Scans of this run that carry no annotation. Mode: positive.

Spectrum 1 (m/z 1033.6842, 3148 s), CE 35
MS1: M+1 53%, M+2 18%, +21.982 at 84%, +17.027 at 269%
1016.4775|36
1015.8744|47
989.7678|19
988.9771|100
961.8201|54
912.9783|28
797.9054|71
779.4843|75
553.3202|61
535.5087|25
497.4098|19
414.0920|56

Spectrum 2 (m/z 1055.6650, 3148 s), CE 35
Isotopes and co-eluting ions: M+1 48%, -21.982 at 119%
1027.6904|7
942.2627|53
939.4326|20
894.5573|4
715.5096|11
713.5667|5
709.0571|21
655.3745|27
617.2559|15
539.2815|100
496.4205|11

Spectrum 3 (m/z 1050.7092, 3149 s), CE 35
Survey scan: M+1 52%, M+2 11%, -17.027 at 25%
1032.7634|60
1023.5146|38
947.3691|22
933.6609|100
828.5474|60
742.6269|77
710.8204|21
695.6495|32

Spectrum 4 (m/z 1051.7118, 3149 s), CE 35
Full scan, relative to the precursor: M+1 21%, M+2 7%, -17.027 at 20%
1032.8975|31
1024.3403|89
1016.0081|40
1007.5751|18
981.6233|20
980.5463|35
935.5752|48
934.4155|84
825.3887|55
821.7052|46
819.3152|34
795.7750|32
777.0390|100
771.4747|95
702.7877|66
540.6637|38
503.4277|60
491.4919|68

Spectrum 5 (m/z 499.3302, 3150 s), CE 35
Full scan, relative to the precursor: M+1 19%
489.9750|3
481.4970|9
439.3609|5
426.4707|4
425.2384|3
422.5170|3
411.1900|70
397.2206|89
393.1833|3
379.8886|3
379.2589|3
364.8981|3
357.2617|9
327.3237|4
322.8606|5
309.2003|4
299.0760|100
293.3557|3
285.2650|7
284.2042|6
280.7410|4
239.1427|6
229.1947|4
211.1200|13
197.0750|31
183.2022|14

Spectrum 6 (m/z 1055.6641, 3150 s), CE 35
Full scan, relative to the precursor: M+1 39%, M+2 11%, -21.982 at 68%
1027.6729|58
1009.7473|77
995.4116|53
984.8953|23
966.4009|48
965.0757|52
949.5582|46
870.4728|80
855.7443|85
841.3975|46
816.5771|89
740.5845|100
728.4296|53
725.8780|54
639.6437|19
605.9711|40
564.3577|23
456.5174|16
366.8072|80

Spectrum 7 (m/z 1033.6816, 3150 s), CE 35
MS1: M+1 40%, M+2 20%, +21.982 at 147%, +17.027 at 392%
1017.3104|58
1015.9767|59
1006.8926|50
997.3110|52
989.6431|28
945.6085|100
902.5167|73
862.2059|18
747.5549|28
718.0206|33
599.6583|85
296.2110|16

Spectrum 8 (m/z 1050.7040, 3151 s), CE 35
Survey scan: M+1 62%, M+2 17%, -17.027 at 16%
1032.8987|33
1023.5035|73
995.2001|17
992.4087|80
980.8003|100
965.7968|26
952.8643|11
934.6178|45
866.8215|51
849.5381|22
708.8992|66
694.3611|68
663.4382|27
547.7473|51
371.1050|62

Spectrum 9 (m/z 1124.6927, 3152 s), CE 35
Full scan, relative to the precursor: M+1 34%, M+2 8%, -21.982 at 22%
1106.6704|23
1105.8674|10
1096.5962|3
1067.7074|4
1066.6221|100
1065.6343|37
1038.5786|4
995.6398|6
994.5847|4

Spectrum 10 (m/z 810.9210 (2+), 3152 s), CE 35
1222.6598|5
1221.4725|7
1165.5586|8
1164.5286|17
1066.4077|4
1065.2964|6
994.4446|4
793.9139|3
793.0764|7
788.5763|8
787.7245|9
737.4181|8
736.5740|100
727.6664|3
722.5962|16
680.9898|5
680.0156|53
666.4715|7
665.7618|9

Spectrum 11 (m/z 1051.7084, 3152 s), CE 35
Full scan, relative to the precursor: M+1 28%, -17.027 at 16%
1023.6111|100
1013.4048|22
1010.8250|6
1007.7410|15
980.5430|45
962.4491|18
951.3988|55
948.3658|12
935.8379|14
934.9939|34
921.7087|10
911.1005|12
903.9496|5
883.6295|22
875.0721|23
859.5951|23
849.3167|22
822.2794|11
821.3976|4
771.4779|28
739.6740|31
708.0969|28
655.4496|8
619.6970|11
609.6624|17
373.0298|5

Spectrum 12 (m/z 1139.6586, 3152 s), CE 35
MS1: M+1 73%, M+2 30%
1121.5778|38
1082.6919|3
1081.5482|100
1010.5435|4

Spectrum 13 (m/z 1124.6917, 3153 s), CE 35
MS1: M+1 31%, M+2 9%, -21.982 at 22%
1106.6724|22
1105.7765|7
1096.6466|3
1066.6005|100
1065.5728|32
1038.6594|3
995.5288|7

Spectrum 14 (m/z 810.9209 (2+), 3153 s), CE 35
1222.5427|4
1221.5502|8
1165.5386|9
1164.5602|15
1066.5359|4
1065.4739|8
994.4105|3
801.6199|5
793.9630|6
793.1088|5
788.0294|20
737.4182|13
736.5565|100
727.6108|4
722.5181|11
680.0587|49
666.0231|15
456.3131|4
308.3201|3

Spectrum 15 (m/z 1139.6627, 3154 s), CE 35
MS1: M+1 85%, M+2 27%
1121.6195|38
1111.4985|3
1082.6174|3
1081.5306|100
1010.5344|4

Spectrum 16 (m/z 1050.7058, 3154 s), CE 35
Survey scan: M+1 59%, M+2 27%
1033.5697|6
1023.7479|100
1007.3596|9
996.4937|12
980.6965|49
950.3390|23
906.6406|12
893.4192|15
850.4697|9
849.4534|9
842.7421|10
812.4902|14
757.9819|13
722.7694|18
649.1212|7
534.3702|4

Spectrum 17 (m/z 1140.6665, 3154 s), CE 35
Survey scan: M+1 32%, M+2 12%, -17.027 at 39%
1122.5741|42
1121.8220|6
1082.6023|100
1081.7402|21
1054.5742|4
1011.5070|3

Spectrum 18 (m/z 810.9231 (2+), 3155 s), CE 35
1222.5275|4
1221.5239|5
1165.4897|8
1164.4517|18
1066.4890|4
1065.4525|6
994.4158|4
793.1772|10
788.1102|19
737.3691|11
736.5439|100
727.7830|5
722.6129|12
680.9263|6
680.0584|49
666.0510|15
308.2771|3

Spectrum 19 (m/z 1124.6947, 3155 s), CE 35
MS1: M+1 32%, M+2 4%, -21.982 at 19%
1106.6420|27
1105.8817|7
1096.6116|4
1067.5217|3
1066.6263|100
1065.7979|33
1038.6443|4
995.5936|7

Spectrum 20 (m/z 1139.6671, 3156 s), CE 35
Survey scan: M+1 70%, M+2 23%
1121.5793|39
1081.5586|100
1053.5510|3
1010.4858|5

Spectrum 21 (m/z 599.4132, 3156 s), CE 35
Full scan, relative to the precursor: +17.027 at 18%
585.3571|11
583.5112|12
582.4551|100
581.5748|12
567.3361|13
564.2309|15
544.2820|12
520.3032|54
508.3665|69
507.3907|40
479.0641|16
463.4442|10
432.3228|9
418.9379|11
415.3056|11
392.3361|18
378.1060|9
365.3747|12
352.2250|63
325.2437|18
313.2941|13
312.1767|12
299.2719|17
286.2538|12
247.3106|9
237.2588|24
221.2156|33
209.1244|10

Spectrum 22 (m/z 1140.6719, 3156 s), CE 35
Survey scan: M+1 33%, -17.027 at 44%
1122.5826|42
1121.5625|21
1112.5947|4
1082.5884|100
1081.5660|67
1054.7535|3
1011.5842|4
1010.4095|3

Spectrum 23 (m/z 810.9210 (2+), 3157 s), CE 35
1222.5466|3
1221.4915|7
1165.5262|9
1164.5115|16
1066.5710|5
1065.4128|8
994.4111|4
801.6341|4
794.0286|4
793.1708|10
788.0523|21
737.4123|11
736.5287|100
727.8693|6
722.6053|12
681.0139|5
680.0799|58
666.4427|9
665.7820|8
308.2544|4

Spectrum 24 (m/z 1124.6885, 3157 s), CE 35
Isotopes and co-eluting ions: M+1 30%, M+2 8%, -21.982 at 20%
1106.5370|30
1066.6013|100
1065.7556|17
1038.6190|4
995.5522|7

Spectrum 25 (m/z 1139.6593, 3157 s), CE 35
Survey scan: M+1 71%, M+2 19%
1121.5924|36
1081.5511|100
1053.5889|3
1010.4514|4

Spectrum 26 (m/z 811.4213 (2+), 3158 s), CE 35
1222.4958|8
1221.4507|4
1166.6094|5
1165.5526|17
1164.5361|6
1066.4785|6
1065.4878|3
802.1702|6
793.6421|10
788.5007|21
737.5234|24
736.8431|100
728.1583|7
722.8093|11
680.9813|17
680.2640|42
667.0021|4
666.2015|11

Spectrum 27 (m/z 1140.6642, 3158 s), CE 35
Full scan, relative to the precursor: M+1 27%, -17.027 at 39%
1122.6140|41
1121.6216|28
1112.6927|3
1082.5955|100
1081.5969|76
1011.4722|4
1010.5006|3

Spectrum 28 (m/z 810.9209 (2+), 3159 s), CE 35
1222.6030|8
1221.4978|12
1166.5820|5
1165.5227|16
1164.5337|22
1066.5079|6
1065.4846|9
994.4927|9
793.9529|6
793.3091|10
789.0699|6
788.0087|34
737.0179|72
736.3974|100
728.4246|3
727.6871|10
722.6010|23
680.9695|12
680.0360|77
671.4191|3
666.0314|19
456.2305|3
308.2824|4

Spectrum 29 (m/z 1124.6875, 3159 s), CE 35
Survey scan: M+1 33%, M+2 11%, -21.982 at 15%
1106.5901|26
1105.5774|10
1096.6311|4
1067.5800|3
1066.5867|100
1065.5913|46
1038.6670|4
995.5997|8
994.6013|4

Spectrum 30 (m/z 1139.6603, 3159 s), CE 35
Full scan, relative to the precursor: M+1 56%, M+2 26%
1121.5548|37
1082.6124|4
1081.5735|100
1010.5829|4

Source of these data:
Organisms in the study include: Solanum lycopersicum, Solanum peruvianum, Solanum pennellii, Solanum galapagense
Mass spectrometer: LTQ-FT (Thermo Fisher Scientific)
This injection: cultivar: LA0716; organism: Solanum pennellii; tissue: fruit
Project: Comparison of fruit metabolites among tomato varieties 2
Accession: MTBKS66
